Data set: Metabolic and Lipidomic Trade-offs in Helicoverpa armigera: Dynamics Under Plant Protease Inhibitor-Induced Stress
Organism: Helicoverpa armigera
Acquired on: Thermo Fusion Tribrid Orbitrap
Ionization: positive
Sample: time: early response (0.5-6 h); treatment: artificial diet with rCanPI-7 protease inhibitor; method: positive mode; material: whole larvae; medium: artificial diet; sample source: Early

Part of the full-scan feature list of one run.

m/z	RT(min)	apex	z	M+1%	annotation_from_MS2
540.535	10.80	2.0e8	1	38
804.552	10.80	5.3e7	1	48
532.436	10.80	1.0e7	1	38	C33H58NO4+
486.394	10.80	5.5e6	1	36	C31H52NO3+
808.585	10.80	5.3e6	1	47
728.524	10.80	3.8e6	1	49
778.537	10.80	3.4e6	1	44	C42H78NNaO8P+
606.510	10.80	3.2e6	1	42
690.508	10.80	2.2e6	1	53
805.054	10.80	2.0e6	-	-
492.478	10.80	1.8e6	1	26
563.503	10.80	1.6e6	1	39
820.527	10.80	1.5e6	1	75
872.538	10.80	1.3e6	1	59
770.570	10.83	2.7e7	1	44	C43H81NO8P+
594.509	10.83	8.3e6	1	39	C36H68NO5+
577.483	10.83	3.8e6	1	37
766.536	10.83	2.5e6	1	39	C41H78NNaO8P+
534.488	10.83	2.4e6	1	39
599.465	10.83	1.9e6	1	60
608.525	10.83	1.6e6	1	46
792.551	10.83	1.6e6	-	-	C43H80NO8P [M+Na]+
788.543	10.86	4.2e6	1	43	PS 36:2, C42H78NO10P [M+H]+
724.529	10.86	2.6e6	1	52	C41H74NO7P [M+H]+
716.523	10.92	2.7e8	1	43	PE 34:2, C39H74NO8P [M+H]+
738.505	10.92	7.5e6	1	50	C39H74NO8P [M+Na]+
725.557	10.92	3.8e6	1	42
575.504	10.92	2.6e6	1	22
706.539	10.92	2.5e6	1	54	PC 30:0, C38H76NO8P [M+H]+
566.551	10.92	1.9e6	1	46	C36H72NO3+
703.539	10.92	1.6e6	1	51
724.572	10.95	2.8e6	1	43
742.539	11.00	2.6e8	1	45	PE 36:3, C41H76NO8P [M+H]+
703.575	11.00	1.8e8	1	43
732.554	11.00	3.4e7	1	43
764.520	11.00	5.9e6	1	48	C41H76NO8P [M+Na]+
733.585	11.00	3.9e6	1	47
715.575	11.03	3.9e6	1	51	SM 35:2;O2, C40H79N2O6P [M+H]+
745.585	11.06	1.7e7	1	39
726.543	11.06	1.8e6	1	22
758.507	11.06	1.3e6	-	-
758.570	11.09	1.0e9	1	46	C42H81NO8P+
780.553	11.09	1.2e7	1	50
759.531	11.09	2.9e6	-	-
769.560	11.09	2.0e6	-	-
279.232	11.09	2.0e6	-	-	C18H31O2+
654.567	11.14	1.7e6	1	59	C39H76NO6+
675.544	11.14	1.3e6	1	38	C37H76N2O6P+
632.525	11.17	4.2e6	1	37	DG 36:5, C39H66O5 [M+NH4]+
785.545	11.17	3.7e6	1	29
788.597	11.17	3.6e6	1	20
518.493	11.17	2.1e6	1	36	C34H64NO2+
768.555	11.17	1.7e6	-	-
687.544	11.20	2.6e6	1	52
882.609	11.20	1.3e6	-	-	PI 36:1, C45H85O13P [M+NH4]+
1161.851	11.20	1.3e6	-	-
784.641	11.23	2.2e6	1	44
784.586	11.26	1.0e9	1	48
705.593	11.26	4.1e6	1	51	SM 34:0;O2, C39H81N2O6P [M+H]+
758.611	11.26	2.4e6	-	-
795.576	11.26	1.4e6	2	141
1174.358	11.26	1.3e6	2	112
705.556	11.26	1.2e6	1	34
730.538	11.29	9.7e6	1	41	C40H77NO8P+
784.629	11.29	4.4e6	1	49
784.531	11.29	3.1e6	1	52
784.653	11.29	1.5e6	1	44
808.587	11.29	1.3e6	1	81
784.553	11.31	1.1e7	1	43
700.528	11.31	1.4e6	1	52	PE O-34:3, C39H74NO7P [M+H]+
783.072	11.34	1.5e6	-	-
806.567	11.37	1.8e7	1	50
807.070	11.37	1.4e6	-	-
747.574	11.40	5.5e6	1	24
488.410	11.40	4.1e6	1	40
610.542	11.40	2.1e6	1	42
810.601	11.43	1.9e7	1	50	C46H84NO8P [M+H]+
750.544	11.43	1.6e6	1	49
612.593	11.43	1.3e6	1	53	C38H78NO4+
718.539	11.46	6.8e7	1	43	C39H77NO8P+
582.509	11.46	4.9e6	1	41
741.523	11.46	1.3e6	-	-
747.601	11.48	2.4e7	1	45	C41H84N2O7P+
561.488	11.48	1.3e6	1	38
726.544	11.51	3.0e7	1	47	C41H77NO7P+
717.591	11.51	1.8e7	1	40	C40H81N2O6P [M+H]+
689.560	11.51	1.6e7	1	45
538.520	11.51	1.2e7	1	37
608.525	11.51	8.5e6	1	46
562.520	11.51	7.7e6	1	39
752.559	11.51	6.3e6	1	39
520.509	11.51	5.9e6	1	47
728.604	11.51	3.1e6	-	-
751.573	11.51	2.2e6	1	45	C41H81N2NaO6P+
802.597	11.51	1.5e6	-	-
748.527	11.51	1.3e6	1	42
803.600	11.51	1.3e6	-	-
729.591	11.54	1.0e8	1	45
759.599	11.54	3.6e6	1	65
744.554	11.57	2.4e8	1	45
